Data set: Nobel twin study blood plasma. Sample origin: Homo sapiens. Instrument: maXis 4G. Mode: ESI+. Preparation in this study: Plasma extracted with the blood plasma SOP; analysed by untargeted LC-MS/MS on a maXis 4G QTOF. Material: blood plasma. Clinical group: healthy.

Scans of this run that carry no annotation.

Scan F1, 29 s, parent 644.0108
vs [> 50 %]: 644.0090 | m [5–20 %]: 130.0921	135.0073	176.0666	203.0571	252.8553	284.0069	348.0450	410.9722	573.1229

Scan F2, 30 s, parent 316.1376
vs [> 50 %]: 316.1390 | s [20–50 %]: 149.0153	176.0683	196.0963	197.0924 | m [5–20 %]: 132.1012	182.0847	213.0023	226.0470	254.1332

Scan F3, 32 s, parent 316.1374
vs [> 50 %]: 316.1393 | m [5–20 %]: 133.1082	135.0019	157.0186	187.0598	196.1015	202.0705	277.9670	298.1239	314.0807

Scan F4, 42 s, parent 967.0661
vs [> 50 %]: 922.0100 | m [5–20 %]: 203.0489	229.9183	230.9181	326.9730	342.0371	677.9914	709.9384	892.0268	923.0128

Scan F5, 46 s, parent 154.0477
vs [> 50 %]: 154.0486 | s [20–50 %]: 95.0148	110.0720	110.9809	123.0016 | m [5–20 %]: 136.0406

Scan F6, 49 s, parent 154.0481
vs [> 50 %]: 154.0516 | s [20–50 %]: 108.0466	109.0485	109.0748	117.9349	121.0061	139.1172 | m [5–20 %]: 95.0166	116.9339

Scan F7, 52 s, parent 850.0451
vs [> 50 %]: 808.0036 | s [20–50 %]: 602.6208	635.9749	850.0566 | m [5–20 %]: 227.0762	246.9191	461.9679	509.8250	520.0383	806.5341

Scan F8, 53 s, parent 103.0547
vs [> 50 %]: 103.0534 | s [20–50 %]: 84.9603

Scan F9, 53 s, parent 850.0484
vs [> 50 %]: 808.0015 | m [5–20 %]: 115.0366	192.0055	193.9518	232.9239	235.1423	248.9146	796.9782	809.0219	810.0143

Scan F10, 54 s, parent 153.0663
vs [> 50 %]: 153.0683 | m [5–20 %]: 82.0747	92.9501	106.9927	113.9639	135.0054	135.9700	136.0403 | w [≤ 5 %]: 95.0163

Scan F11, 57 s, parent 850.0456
vs [> 50 %]: 807.9977 | s [20–50 %]: 808.9937	850.0468 | m [5–20 %]: 185.9517	190.0057	232.9232	243.9497	515.9608	630.9233	644.0203

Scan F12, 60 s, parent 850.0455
vs [> 50 %]: 807.9963 | s [20–50 %]: 247.9303	471.9682	809.0252 | m [5–20 %]: 175.0372	203.0502	264.8833	273.9351	291.9475	389.1581

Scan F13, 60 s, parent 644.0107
vs [> 50 %]: 644.0145 | s [20–50 %]: 263.8628	321.2165	396.9239	586.0767 | m [5–20 %]: 188.0534	364.4445	419.9659	489.9113	622.9126

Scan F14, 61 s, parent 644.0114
vs [> 50 %]: 644.0101 | m [5–20 %]: 164.0263	277.0199	339.0042	347.8586	420.8966	478.9595	510.1346	578.8293	628.9014

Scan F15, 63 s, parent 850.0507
vs [> 50 %]: 808.0012 | m [5–20 %]: 151.9501	227.9273	297.0089	319.9506	543.9690	584.9008	693.9854	807.5511	808.9997

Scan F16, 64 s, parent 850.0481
vs [> 50 %]: 807.9969 | s [20–50 %]: 809.0238 | m [5–20 %]: 210.0509	380.9292	408.7094	414.2622	430.0923	526.9307	721.9691	755.5327

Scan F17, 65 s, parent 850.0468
vs [> 50 %]: 807.9973 | s [20–50 %]: 210.0461 | m [5–20 %]: 209.9453	316.3219	339.9230	349.9929	568.9130	599.4695	644.0015	850.0585

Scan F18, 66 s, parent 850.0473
vs [> 50 %]: 807.9985 | s [20–50 %]: 809.0074 | m [5–20 %]: 175.0739	188.0655	316.9500	324.9386	431.9629	468.9074	537.9318	644.5595

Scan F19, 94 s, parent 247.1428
vs [> 50 %]: 188.0716 | s [20–50 %]: 121.1022	141.9624	145.0132	181.0359	221.0368 | m [5–20 %]: 98.9772	146.0605	163.9764	189.0704

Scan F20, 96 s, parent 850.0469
vs [> 50 %]: 808.0033 | m [5–20 %]: 227.0749	246.9212	257.9363	429.9605	436.9738	618.9781	651.6166	676.0062	809.0305

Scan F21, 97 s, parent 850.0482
vs [> 50 %]: 807.9976 | s [20–50 %]: 245.9396	850.0551 | m [5–20 %]: 139.9930	339.9158	385.0457	415.9153	614.0106	675.9761	747.9235

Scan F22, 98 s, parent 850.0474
vs [> 50 %]: 808.0003 | s [20–50 %]: 809.0091 | m [5–20 %]: 164.9579	190.9509	226.9724	521.0601	546.4584	652.9440	837.7764	850.0509

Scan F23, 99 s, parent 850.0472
vs [> 50 %]: 808.0024 | m [5–20 %]: 227.9250	431.8603	570.0437	640.3621	648.1180	655.9791	693.9782	719.3093	809.0168

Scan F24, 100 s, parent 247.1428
vs [> 50 %]: 146.0590	188.0697 | s [20–50 %]: 136.9553	159.9663	223.0396 | m [5–20 %]: 93.0676	120.0641	127.0018	170.0653	187.1012

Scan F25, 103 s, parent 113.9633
vs [> 50 %]: 86.0626	109.0317 | s [20–50 %]: 95.0162	113.9594

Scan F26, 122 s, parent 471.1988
vs [> 50 %]: 471.1958 | s [20–50 %]: 132.0812 | m [5–20 %]: 110.0676	144.0762	188.0679	267.0806	296.1497	298.2589	324.1456	334.1368

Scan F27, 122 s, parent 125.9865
vs [> 50 %]: 84.9602 | m [5–20 %]: 79.0557	85.0271	102.9694

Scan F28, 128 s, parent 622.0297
vs [> 50 %]: 622.0289 | m [5–20 %]: 188.0717	205.0982	540.0027	558.0135 | w [≤ 5 %]: 331.9557	371.9664	393.9651	477.9898	540.9912

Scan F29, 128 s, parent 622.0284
vs [> 50 %]: 622.0309 | m [5–20 %]: 205.0970	245.9397	288.9212	540.0094 | w [≤ 5 %]: 229.9235	411.9805	413.9794	477.9918	558.0087

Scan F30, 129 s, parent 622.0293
vs [> 50 %]: 622.0294 | m [5–20 %]: 245.9384	393.9623	475.9933	477.9879	539.9993	558.0244 | w [≤ 5 %]: 132.0825	225.9360	371.9648

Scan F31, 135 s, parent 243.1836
vs [> 50 %]: 243.1824 | s [20–50 %]: 85.0261	105.0330	188.0709	192.0531	193.1371	198.1147	215.1485 | m [5–20 %]: 124.0904	157.0191

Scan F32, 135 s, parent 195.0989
vs [> 50 %]: 195.0973 | m [5–20 %]: 84.9594	98.9855	100.0714	113.9602	135.0470	138.0643	153.0536	169.1326	182.1267

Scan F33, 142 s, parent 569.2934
vs [> 50 %]: 569.2934 | s [20–50 %]: 129.1020	245.0748	422.1980	440.2112 | m [5–20 %]: 195.1096	209.0895	259.1325	374.2315	482.9493

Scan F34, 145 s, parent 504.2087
vs [> 50 %]: 152.0805	342.1527	384.1633	504.2097 | s [20–50 %]: 159.0940	165.0764	206.0880	254.0306	254.1147	468.1930

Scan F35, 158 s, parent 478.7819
vs [> 50 %]: 384.7714	385.2792 | m [5–20 %]: 163.0074	230.8991	301.0761	359.0641	386.2708	399.2095	420.0346	476.2565

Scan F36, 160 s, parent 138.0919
vs [> 50 %]: 138.0903 | s [20–50 %]: 110.0983 | m [5–20 %]: 79.0210	92.0126	103.0418	118.9438	120.0756	121.1014	123.0229 | w [≤ 5 %]: 119.9525

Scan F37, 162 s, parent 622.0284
vs [> 50 %]: 622.0281 | m [5–20 %]: 232.9232	287.9436	540.0059	558.0168 | w [≤ 5 %]: 104.1078	185.9506	212.9173	267.9454	477.9846

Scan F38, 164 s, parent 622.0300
vs [> 50 %]: 622.0319 | m [5–20 %]: 331.9543	540.0052 | w [≤ 5 %]: 212.9143	225.9341	229.9245	243.9382	290.9273	329.9564	477.9882

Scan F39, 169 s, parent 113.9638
vs [> 50 %]: 113.9645 | s [20–50 %]: 90.9502 | m [5–20 %]: 95.0481	110.0142

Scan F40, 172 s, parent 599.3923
vs [> 50 %]: 599.3898 | s [20–50 %]: 102.0911 | m [5–20 %]: 84.0791	216.1213	242.9652	319.1628	319.1959	385.2701	417.0960	534.1837

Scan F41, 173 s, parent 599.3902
vs [> 50 %]: 599.3925 | s [20–50 %]: 102.0923	128.1096	202.1077	216.1246	226.1312	302.1905	385.2740 | m [5–20 %]: 298.2043	325.1945

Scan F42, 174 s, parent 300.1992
vs [> 50 %]: 193.1396	300.2014 | m [5–20 %]: 102.0923	123.1203	145.0508	159.0565	202.1090	216.1240	234.1725	241.1013

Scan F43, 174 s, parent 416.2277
vs [> 50 %]: 416.2313 | s [20–50 %]: 216.1271 | m [5–20 %]: 111.0766	140.0686	202.1125	219.0067	239.0257	290.0400	335.0698	375.0117

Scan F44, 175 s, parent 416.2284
vs [> 50 %]: 202.1078	416.2300 | s [20–50 %]: 110.0728 | m [5–20 %]: 134.0742	148.0746	152.0209	216.1250	336.1550	362.3215	362.9597

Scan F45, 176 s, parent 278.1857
vs [> 50 %]: 86.0979	120.0813 | s [20–50 %]: 123.1131	124.0862	145.0467	156.0086	171.1275	172.0592	184.1370	196.0925

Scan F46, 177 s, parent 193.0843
vs [> 50 %]: 193.0845 | s [20–50 %]: 135.0440	138.0659 | m [5–20 %]: 80.0535	126.9941	134.9632	153.9478	171.9657	180.0186	183.0334

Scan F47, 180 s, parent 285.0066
vs [> 50 %]: 267.9798 | s [20–50 %]: 117.0566	223.9726	225.9693	265.9849	266.9832 | m [5–20 %]: 143.0719	144.0434	187.0616	224.9767

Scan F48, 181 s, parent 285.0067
vs [> 50 %]: 267.9791 | s [20–50 %]: 225.9674 | m [5–20 %]: 117.0561	129.0542	143.0715	223.9694	224.9742	265.9830	266.9861	268.9822

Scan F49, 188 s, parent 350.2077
vs [> 50 %]: 350.2045 | s [20–50 %]: 123.1179	145.0496	202.1070	243.1445	250.1566 | m [5–20 %]: 122.0668	211.0900	216.1255	225.1075

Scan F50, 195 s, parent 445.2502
vs [> 50 %]: 86.0968	129.1046	132.1005 | s [20–50 %]: 131.0778	159.0912 | m [5–20 %]: 130.1064	160.0970	170.0600	290.9613	377.4476

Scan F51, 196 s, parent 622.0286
vs [> 50 %]: 622.0272 | m [5–20 %]: 540.0076 | w [≤ 5 %]: 132.1048	229.9189	245.9367	331.9516	393.9702	434.9832	455.9898	558.0193

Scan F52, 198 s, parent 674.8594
vs [> 50 %]: 674.8531 | s [20–50 %]: 130.0642	416.2263	473.7335 | m [5–20 %]: 277.1375	294.1784	401.9538	452.1404	488.1542	665.8564

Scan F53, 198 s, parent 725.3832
vs [> 50 %]: 725.3824 | m [5–20 %]: 86.0963	132.1017	159.0908	228.1054	294.1806	402.2212	454.2047	515.2560	515.7702

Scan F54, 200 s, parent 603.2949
vs [> 50 %]: 188.0729	352.1664 | s [20–50 %]: 120.0841	193.0846	205.1049	239.0869 | m [5–20 %]: 121.0824	251.0613	460.1221	486.1824

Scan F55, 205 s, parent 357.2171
vs [> 50 %]: 250.1504	357.2156 | s [20–50 %]: 123.1181	143.0942	166.0461	202.1074 | m [5–20 %]: 183.0890	206.0605	216.1300	300.1332

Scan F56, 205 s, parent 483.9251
vs [> 50 %]: 86.0961	132.1036 | s [20–50 %]: 135.1102	159.0934	239.1134	309.1820	390.1787	395.2124	417.0608 | m [5–20 %]: 307.1069

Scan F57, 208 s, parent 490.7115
vs [> 50 %]: 490.7133 | m [5–20 %]: 83.0598	110.0722	169.0742	211.0785	234.0117	334.0800	419.0997	434.1635	434.6685

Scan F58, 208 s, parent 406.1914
vs [> 50 %]: 128.1050	287.1991 | s [20–50 %]: 86.0979	245.1900 | m [5–20 %]: 100.1116	195.9841	230.1401	323.1776	323.1938	371.2274

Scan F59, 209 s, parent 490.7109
vs [> 50 %]: 490.7100 | m [5–20 %]: 110.0699	130.0658	334.1108	481.7003 | w [≤ 5 %]: 224.0342	242.0432	355.1186	363.1313	434.1499

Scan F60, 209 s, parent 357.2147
vs [> 50 %]: 250.1558	357.2155 | s [20–50 %]: 123.1158	143.0937	159.0658	202.1083	216.1254 | m [5–20 %]: 145.0527	217.1289	321.9911
